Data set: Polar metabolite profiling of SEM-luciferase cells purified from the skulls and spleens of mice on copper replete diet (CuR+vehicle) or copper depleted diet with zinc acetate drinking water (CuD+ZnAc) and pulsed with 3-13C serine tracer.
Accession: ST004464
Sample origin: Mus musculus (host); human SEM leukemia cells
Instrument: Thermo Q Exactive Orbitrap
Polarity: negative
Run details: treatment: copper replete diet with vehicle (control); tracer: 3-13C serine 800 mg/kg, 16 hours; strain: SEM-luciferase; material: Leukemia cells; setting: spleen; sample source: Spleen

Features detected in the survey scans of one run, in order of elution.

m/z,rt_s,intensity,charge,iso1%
125.900,12,3.1e5,-,-
137.941,16,1.1e6,-,-
132.057,16,3.2e5,-,-
148.052,16,2.4e5,-,-
163.063,16,2.3e5,-,-
132.057,20,2.8e5,-,-
125.900,28,2.5e5,-,-
125.900,34,2.9e5,-,-
350.871,37,1.6e5,-,-
135.945,38,3.0e6,-,-
400.869,38,1.7e5,-,-
106.041,39,2.7e6,-,-
132.057,39,1.4e6,-,-
107.036,39,8.7e5,-,-
171.068,39,7.4e5,-,-
148.052,39,6.9e5,-,-
163.063,39,6.5e5,-,-
121.052,39,5.5e5,-,-
130.041,39,5.1e5,-,-
157.052,39,4.9e5,-,-
134.036,39,4.4e5,-,-
159.068,39,4.3e5,-,-
175.063,39,4.0e5,-,-
122.036,39,3.8e5,-,-
120.057,39,3.8e5,-,-
133.052,39,3.7e5,-,-
118.041,39,3.6e5,-,-
162.068,39,3.3e5,-,-
187.062,39,2.9e5,-,-
202.074,39,2.6e5,-,-
121.041,39,2.4e5,-,-
214.073,39,2.4e5,-,-
105.046,39,2.3e5,-,-
107.025,39,1.4e5,-,-
194.940,39,1.1e5,-,-
135.057,39,1.1e5,-,-
125.900,41,2.6e5,-,-
128.036,47,3.2e6,-,-
137.941,47,1.3e6,-,-
114.936,47,2.9e5,-,-
166.062,48,1.2e5,-,-
135.945,51,3.3e6,-,-
106.041,51,2.7e6,-,-
132.057,51,1.6e6,-,-
107.036,51,9.3e5,-,-
171.068,51,8.6e5,-,-
148.052,51,7.6e5,-,-
145.052,51,7.4e5,-,-
163.063,51,6.8e5,-,-
121.052,51,6.0e5,-,-
157.052,51,5.2e5,-,-
175.063,51,5.0e5,-,-
159.068,51,5.0e5,-,-
134.036,51,4.4e5,-,-
130.041,51,4.3e5,-,-
122.036,51,4.3e5,-,-
189.078,51,4.3e5,-,-
120.057,51,4.2e5,-,-
133.052,51,3.9e5,-,-
177.079,51,3.5e5,-,-
162.068,51,3.1e5,-,-
198.079,51,3.0e5,-,-
202.074,51,2.9e5,-,-
210.079,51,2.8e5,-,-
150.068,51,2.7e5,-,-
147.068,51,2.5e5,-,-
160.052,51,2.0e5,-,-
95.025,51,2.0e5,-,-
119.025,51,1.9e5,-,-
184.063,51,1.7e5,-,-
108.021,51,1.7e5,-,-
232.925,51,1.5e5,-,-
152.047,51,1.3e5,-,-
197.083,51,1.2e5,-,-
149.047,51,1.1e5,-,-
138.067,51,1.1e5,-,-
125.900,54,2.3e5,-,-
365.996,58,1.8e5,-,-
366.988,58,1.1e5,-,-
230.011,61,1.2e5,-,-
294.904,62,2.3e5,-,-
164.989,64,1.4e5,-,-
114.936,66,2.6e5,-,-
220.888,67,1.2e5,-,-
100.986,71,2.4e6,-,-
135.030,71,1.8e6,-,-
351.013,71,3.2e5,-,-
155.001,71,1.1e5,-,-
132.057,73,3.1e6,-,-
171.068,73,2.2e6,-,-
107.036,73,1.5e6,-,-
157.052,73,1.4e6,-,-
130.041,73,1.3e6,-,-
145.052,73,1.3e6,-,-
148.052,73,1.2e6,-,-
159.068,73,1.2e6,-,-
163.063,73,1.1e6,-,-
173.083,73,1.0e6,-,-
121.052,73,1.0e6,-,-
134.036,73,9.4e5,-,-
